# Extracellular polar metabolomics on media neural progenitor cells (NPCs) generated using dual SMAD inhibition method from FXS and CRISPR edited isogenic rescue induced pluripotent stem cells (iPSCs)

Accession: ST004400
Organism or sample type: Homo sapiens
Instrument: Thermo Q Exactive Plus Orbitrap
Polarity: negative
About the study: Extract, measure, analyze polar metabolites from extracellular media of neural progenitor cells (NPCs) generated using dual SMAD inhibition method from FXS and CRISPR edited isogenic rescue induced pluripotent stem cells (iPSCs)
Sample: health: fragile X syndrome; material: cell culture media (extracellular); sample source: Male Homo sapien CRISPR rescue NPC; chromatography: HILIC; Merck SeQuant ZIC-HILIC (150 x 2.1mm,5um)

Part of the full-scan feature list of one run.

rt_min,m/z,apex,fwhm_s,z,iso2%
13.84,147.030,1.1e5,10,-,-
13.84,226.073,1.1e5,10,-,-
13.84,156.056,1.1e5,12,-,-
13.84,177.041,9.4e4,14,-,-
13.84,142.040,9.3e4,9,-,-
13.84,137.046,9.0e4,10,-,-
13.84,155.035,8.9e4,10,-,-
13.84,172.051,8.8e4,12,-,-
13.84,211.073,8.7e4,12,-,-
13.84,191.093,8.3e4,23,-,-
13.84,190.062,7.8e4,20,-,-
13.84,162.030,7.7e4,33,-,-
13.84,199.073,7.6e4,26,-,-
13.84,147.055,7.6e4,36,-,-
13.84,217.073,7.5e4,23,-,-
13.84,167.057,7.4e4,42,-,-
13.84,79.029,7.2e4,25,-,-
13.84,212.057,7.0e4,7,-,-
13.84,189.041,6.9e4,7,-,-
13.84,76.003,6.9e4,7,-,-
13.84,123.030,6.8e4,23,-,-
13.84,84.019,6.6e4,14,-,-
13.84,170.046,6.3e4,9,-,-
13.84,126.030,6.1e4,16,-,-
13.84,218.068,5.9e4,22,-,-
13.84,153.066,5.9e4,26,-,-
13.84,108.032,5.9e4,7,-,-
13.84,93.045,5.8e4,10,-,-
13.84,115.014,5.7e4,17,-,-
13.84,115.029,5.7e4,9,-,-
13.84,141.066,5.6e4,35,-,-
13.86,153.030,6.6e4,23,-,-
13.89,364.889,8.5e4,170,1,-
13.91,122.975,6.6e4,13,-,-
13.98,133.050,3.1e5,16,-,-
14.06,312.899,1.6e5,175,-,-
14.06,172.951,1.3e5,9,-,-
14.06,100.003,7.5e4,54,-,-
14.06,170.081,6.3e4,48,-,-
14.06,84.019,5.9e4,19,-,-
14.08,95.012,8.9e4,27,-,-
14.08,76.003,7.6e4,19,-,-
14.15,172.965,1.1e5,25,-,-
14.18,287.912,5.8e4,165,-,-
14.20,162.959,7.3e4,142,-,-
14.22,133.051,4.5e5,16,-,-
14.22,199.073,7.7e4,16,-,-
14.22,211.073,7.3e4,16,-,-
14.25,213.078,7.3e4,51,-,-
14.25,172.051,7.0e4,16,-,-
14.25,117.045,6.2e4,28,-,-
14.25,155.035,5.8e4,7,-,-
14.27,94.950,6.6e4,77,-,-
14.30,133.051,3.5e5,6,-,-
14.30,193.090,6.0e4,84,-,-
14.30,252.931,5.7e4,115,1,-
14.37,133.050,4.2e5,6,-,-
14.39,94.003,1.6e5,7,-,-
14.39,158.071,6.6e4,16,-,-
14.39,217.073,5.7e4,13,-,-
14.42,174.946,7.3e4,169,-,-
14.42,138.055,6.9e4,104,-,-
14.47,172.949,1.4e5,41,-,-
14.47,172.951,1.1e5,16,-,-
14.51,94.975,8.1e4,12,-,-
14.54,91.029,6.4e5,17,-,-
14.54,191.093,9.0e4,39,-,-
14.54,97.003,5.9e4,7,-,-
14.56,133.051,4.0e5,7,-,-
14.56,176.082,6.6e4,26,-,-
14.56,111.044,6.5e4,98,-,-
14.56,154.050,6.0e4,54,-,-
14.56,189.041,5.8e4,16,-,-
14.63,76.003,1.3e5,7,-,-
14.63,118.003,7.6e4,17,-,-
14.66,133.051,5.0e5,7,-,-
14.66,286.912,3.3e5,181,-,-
14.66,135.019,1.2e5,17,-,-
14.66,146.054,1.0e5,43,-,-
14.66,135.066,9.3e4,25,-,-
14.66,137.046,8.8e4,23,-,-
14.66,104.024,8.2e4,10,-,-
14.66,155.035,7.1e4,17,-,-
14.66,79.029,7.1e4,17,-,-
14.66,126.030,6.7e4,14,-,-
14.66,180.077,6.7e4,22,-,-
14.66,115.014,6.6e4,17,-,-
14.66,103.002,6.3e4,49,-,-
14.66,174.041,6.2e4,14,-,-
14.66,221.067,6.0e4,17,-,-
14.66,162.041,5.7e4,6,-,-
14.66,168.041,5.6e4,19,-,-
14.68,208.934,5.7e5,185,-,-
14.68,172.965,1.2e5,29,-,-
14.68,115.050,6.7e4,103,-,-
14.68,134.959,6.3e4,181,-,-
14.71,170.046,6.9e4,41,-,-
14.71,118.050,6.7e4,32,-,-
14.73,209.934,7.3e4,98,-,-
14.73,184.937,7.0e4,109,-,-
14.75,133.051,4.3e5,6,-,-
14.75,137.939,2.8e5,171,-,-
14.75,190.061,6.7e4,19,-,-
14.78,95.012,1.0e5,9,-,-
14.78,94.040,7.4e4,33,-,-
14.80,341.109,7.5e5,3,1,4
14.80,288.909,1.5e5,178,-,-
14.80,228.915,6.2e4,161,-,-
14.83,172.950,1.2e5,29,-,-
14.85,133.051,4.3e5,6,-,-
14.85,98.035,9.9e4,49,-,-
14.85,84.019,6.3e4,14,-,-
14.95,133.051,6.4e5,6,-,-
14.95,152.001,1.3e5,29,-,-
14.95,203.057,9.0e4,16,-,-
14.97,116.024,2.4e5,19,-,-
14.97,158.046,2.3e5,22,-,-
14.97,191.057,1.8e5,23,-,-
14.97,228.089,1.8e5,8,-,-
14.97,183.067,1.6e5,22,-,-
14.97,200.057,1.5e5,42,-,-
14.97,132.019,1.4e5,17,-,-
14.97,199.062,1.4e5,65,-,-
14.97,203.093,1.3e5,16,-,-
14.97,89.013,1.3e5,23,-,-
14.97,158.035,1.2e5,17,-,-
14.97,156.056,1.2e5,9,-,-
14.97,169.051,1.2e5,17,-,-
14.97,142.040,1.2e5,17,-,-
14.97,158.071,1.2e5,17,-,-
14.97,172.051,1.2e5,43,-,-
14.97,177.041,1.2e5,46,-,-
14.97,162.030,1.1e5,45,-,-
14.97,155.035,1.1e5,7,-,-
14.97,165.077,1.1e5,23,-,-
14.97,185.046,1.1e5,17,-,-
14.97,135.066,1.1e5,20,-,-
14.97,146.054,1.1e5,16,-,-
14.97,151.061,1.0e5,16,-,-
14.97,147.055,9.8e4,48,-,-
14.97,211.073,9.3e4,41,-,-
14.97,153.030,9.3e4,17,-,-
14.97,199.073,9.3e4,17,-,-
14.97,217.073,9.3e4,33,-,-
14.97,190.062,9.0e4,16,-,-
14.97,170.046,9.0e4,20,-,-
14.97,165.041,9.0e4,30,-,-
14.97,218.068,8.9e4,16,-,-
14.97,123.030,8.6e4,16,-,-
14.97,176.082,8.6e4,33,-,-
14.97,155.045,7.6e4,111,-,-
14.97,118.003,7.4e4,6,-,-
14.97,192.077,7.2e4,36,-,-
14.97,218.104,7.0e4,10,-,-
14.97,117.045,7.0e4,33,-,-
14.97,149.054,6.8e4,6,-,-
14.97,163.050,6.7e4,27,-,-
14.97,174.041,6.4e4,20,-,-
14.97,108.032,6.3e4,6,-,-
14.97,93.045,6.2e4,16,-,-
14.97,168.041,5.8e4,6,-,-
14.97,215.057,5.7e4,7,-,-
14.97,257.116,5.7e4,7,-,-
14.97,97.003,5.6e4,6,-,-
15.00,207.088,6.2e4,16,-,-
15.02,126.030,6.8e4,16,-,-
15.07,84.019,1.1e5,16,-,-
15.09,172.950,1.2e5,27,-,-
15.09,109.941,7.0e4,106,-,-
15.09,94.040,6.7e4,16,-,-
15.09,212.057,6.3e4,13,-,-
15.12,133.051,5.1e5,7,-,-
15.12,212.094,1.1e5,61,-,-
15.12,137.046,9.4e4,20,-,-
15.12,213.078,7.4e4,33,-,-
15.12,164.071,7.2e4,119,-,-
15.12,114.027,7.0e4,184,-,-
15.12,97.003,6.7e4,7,-,-
15.16,172.950,1.1e5,20,-,-
15.16,209.934,6.5e4,12,-,-
15.21,94.970,6.3e4,9,-,-
15.24,150.041,6.3e4,19,-,-
15.26,150.055,5.7e4,43,-,-
15.29,172.965,1.0e5,17,-,-
15.31,152.001,8.9e4,13,-,-
15.31,196.909,5.9e4,33,-,-
15.31,106.980,5.8e4,12,-,-
15.33,133.051,3.6e5,6,-,-
15.33,189.041,6.1e4,7,-,-
15.36,94.003,9.5e4,7,-,-
15.36,165.066,6.9e4,48,-,-
15.36,170.081,6.6e4,80,-,-
15.36,132.037,5.9e4,45,-,-
15.38,133.051,3.3e5,6,-,-
15.41,172.950,1.1e5,12,-,-
15.50,133.051,3.1e5,9,-,-
15.50,172.964,8.9e4,14,-,-
15.57,94.976,1.5e5,9,-,-
15.57,172.950,1.1e5,14,-,-
15.60,155.035,6.8e4,25,-,-
